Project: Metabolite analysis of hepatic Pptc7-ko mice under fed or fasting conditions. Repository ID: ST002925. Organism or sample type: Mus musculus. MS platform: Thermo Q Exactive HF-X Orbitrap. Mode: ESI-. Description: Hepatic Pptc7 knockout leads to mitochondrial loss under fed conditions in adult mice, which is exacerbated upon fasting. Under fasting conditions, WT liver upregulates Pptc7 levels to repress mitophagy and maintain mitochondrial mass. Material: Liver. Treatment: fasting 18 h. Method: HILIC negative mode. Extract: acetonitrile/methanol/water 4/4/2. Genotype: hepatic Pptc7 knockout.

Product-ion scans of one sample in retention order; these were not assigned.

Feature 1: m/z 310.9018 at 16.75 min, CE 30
232.9245:23 274.8809:999 292.8914:554

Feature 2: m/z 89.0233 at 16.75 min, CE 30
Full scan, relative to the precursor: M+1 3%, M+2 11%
66.0755:17 66.8957:12 71.0126:16 87.0076:16 89.0233:999

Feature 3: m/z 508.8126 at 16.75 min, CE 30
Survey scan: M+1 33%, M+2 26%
412.8247:45 472.7924:11 490.8018:395 508.8123:999

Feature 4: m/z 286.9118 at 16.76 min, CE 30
232.9243:999

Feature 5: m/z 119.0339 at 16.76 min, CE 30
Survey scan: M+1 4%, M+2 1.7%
53.0504:879 61.9873:999 77.9760:914 101.0304:857

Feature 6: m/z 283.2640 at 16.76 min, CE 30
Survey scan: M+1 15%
201.0251:9 283.2641:999

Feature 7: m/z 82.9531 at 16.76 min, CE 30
66.9581:37 82.9531:999

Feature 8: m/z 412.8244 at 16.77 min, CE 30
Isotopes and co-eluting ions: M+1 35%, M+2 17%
82.9530:21 370.8678:6 412.8247:999

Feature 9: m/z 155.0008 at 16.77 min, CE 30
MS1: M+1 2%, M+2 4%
59.0127:999 136.9359:34

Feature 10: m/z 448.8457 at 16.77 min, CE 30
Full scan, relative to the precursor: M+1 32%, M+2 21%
412.8247:999

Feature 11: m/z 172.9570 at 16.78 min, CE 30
154.9464:999 172.9571:131

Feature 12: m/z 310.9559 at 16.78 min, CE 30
232.9244:26 274.8807:999 292.8913:575

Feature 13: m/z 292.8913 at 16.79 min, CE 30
232.9243:189 274.8807:999 292.8912:254

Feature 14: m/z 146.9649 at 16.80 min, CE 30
54.9090:83 54.9868:85 60.7760:78 61.9872:999 77.1678:94 77.5144:80 77.8264:81 79.3946:86 84.5427:84 98.8505:82 111.7996:82

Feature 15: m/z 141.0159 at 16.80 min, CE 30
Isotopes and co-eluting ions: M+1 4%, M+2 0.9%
59.0126:999 60.9138:127 85.8831:150 104.9004:142 121.0537:126

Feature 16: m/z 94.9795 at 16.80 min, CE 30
76.9689:999 94.9795:279

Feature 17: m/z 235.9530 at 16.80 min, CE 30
61.9872:999 217.9091:37

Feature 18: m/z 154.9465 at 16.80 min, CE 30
59.0127:999 136.9358:29 154.9464:261

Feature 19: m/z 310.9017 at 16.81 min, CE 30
232.9243:26 274.8808:999 292.8914:583

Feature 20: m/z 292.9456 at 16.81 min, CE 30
232.9244:175 274.8808:999

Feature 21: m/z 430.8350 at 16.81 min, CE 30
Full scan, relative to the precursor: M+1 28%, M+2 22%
412.8248:999

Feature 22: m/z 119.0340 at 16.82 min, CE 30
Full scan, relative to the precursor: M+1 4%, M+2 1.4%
50.4274:739 55.1769:919 62.7394:981 62.7467:787 63.5485:842 67.5744:788 77.5089:815 81.9875:999 82.6764:875 93.7052:818 97.4643:917 100.6394:873 107.9952:898 115.2926:898

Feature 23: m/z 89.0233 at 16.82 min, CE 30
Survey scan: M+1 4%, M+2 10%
60.9920:13 71.0127:17 85.8789:12 87.0076:26 89.0233:999

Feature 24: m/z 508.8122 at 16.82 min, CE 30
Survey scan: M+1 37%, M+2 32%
412.8250:47 490.8020:424 508.8127:999

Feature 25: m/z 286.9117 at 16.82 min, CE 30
232.9244:999

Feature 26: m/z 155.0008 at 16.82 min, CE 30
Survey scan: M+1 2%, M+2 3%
59.0127:999 136.9359:31

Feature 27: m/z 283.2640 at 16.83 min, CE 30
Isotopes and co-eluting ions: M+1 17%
201.0249:13 283.2640:999

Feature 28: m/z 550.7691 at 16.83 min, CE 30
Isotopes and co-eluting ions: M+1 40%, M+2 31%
50.0131:14 85.8818:14 107.9897:14 108.0308:13 175.0259:13 260.8740:18 264.9844:15 274.8807:80 508.8154:21 532.7579:543 550.7686:999

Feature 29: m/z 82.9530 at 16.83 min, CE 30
66.9581:39 82.9531:999

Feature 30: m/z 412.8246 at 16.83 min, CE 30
82.9530:21 370.8678:5 412.8246:999

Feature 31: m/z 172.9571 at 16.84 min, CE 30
154.9464:999 172.9571:131

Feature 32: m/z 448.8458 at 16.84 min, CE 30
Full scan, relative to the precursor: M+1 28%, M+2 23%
412.8246:999

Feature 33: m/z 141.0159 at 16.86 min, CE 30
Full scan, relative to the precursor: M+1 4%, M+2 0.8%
56.4321:150 59.0127:999 67.2774:224 69.1609:159 79.1781:178 79.3083:187 84.0673:170 105.4938:172 116.6431:191

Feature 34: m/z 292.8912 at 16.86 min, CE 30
232.9243:185 274.8807:999 292.8913:246

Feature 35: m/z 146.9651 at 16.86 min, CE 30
50.6732:95 60.2785:97 61.9873:999 71.7500:94 72.8665:98 89.0873:98 93.5044:99 107.2759:134 111.3670:108 119.5163:104 121.6019:95

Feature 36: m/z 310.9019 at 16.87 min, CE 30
232.9243:24 274.8807:999 292.8912:572

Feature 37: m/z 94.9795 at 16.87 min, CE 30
76.9689:999 94.9795:275

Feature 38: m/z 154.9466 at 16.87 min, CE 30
59.0127:999 136.9358:26 154.9464:271

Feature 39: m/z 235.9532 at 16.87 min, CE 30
61.9872:999 217.9090:47

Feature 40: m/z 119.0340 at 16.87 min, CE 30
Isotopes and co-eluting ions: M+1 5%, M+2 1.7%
50.0725:920 65.9823:854 85.8814:967 86.9103:999

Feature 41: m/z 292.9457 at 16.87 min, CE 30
232.9242:181 274.8806:999

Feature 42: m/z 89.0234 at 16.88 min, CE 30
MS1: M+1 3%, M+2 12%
53.9921:13 71.0128:36 76.0349:13 89.0234:999

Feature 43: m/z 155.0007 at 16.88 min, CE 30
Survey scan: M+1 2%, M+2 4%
58.9834:22 59.0127:999 136.9357:28

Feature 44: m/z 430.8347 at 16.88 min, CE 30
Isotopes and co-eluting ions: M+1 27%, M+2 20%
412.8246:999

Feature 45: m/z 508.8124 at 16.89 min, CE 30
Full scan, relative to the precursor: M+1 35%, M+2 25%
412.8243:52 490.8014:437 508.8122:999

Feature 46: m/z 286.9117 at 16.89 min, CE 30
232.9243:999

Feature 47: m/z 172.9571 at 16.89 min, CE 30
154.9465:999 172.9571:133

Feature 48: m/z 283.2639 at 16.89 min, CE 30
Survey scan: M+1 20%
201.0250:11 283.2639:999

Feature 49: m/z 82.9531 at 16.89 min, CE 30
66.9581:39 82.9531:999

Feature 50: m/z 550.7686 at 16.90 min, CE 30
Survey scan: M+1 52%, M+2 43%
75.8867:14 82.9530:14 89.0215:14 94.0659:13 151.0602:13 175.0529:15 227.9107:32 274.8805:113 323.2673:14 415.8228:18 508.8122:24 532.7579:515 550.7687:999

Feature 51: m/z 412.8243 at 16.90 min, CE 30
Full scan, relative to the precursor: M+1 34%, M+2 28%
82.9530:20 412.8247:999
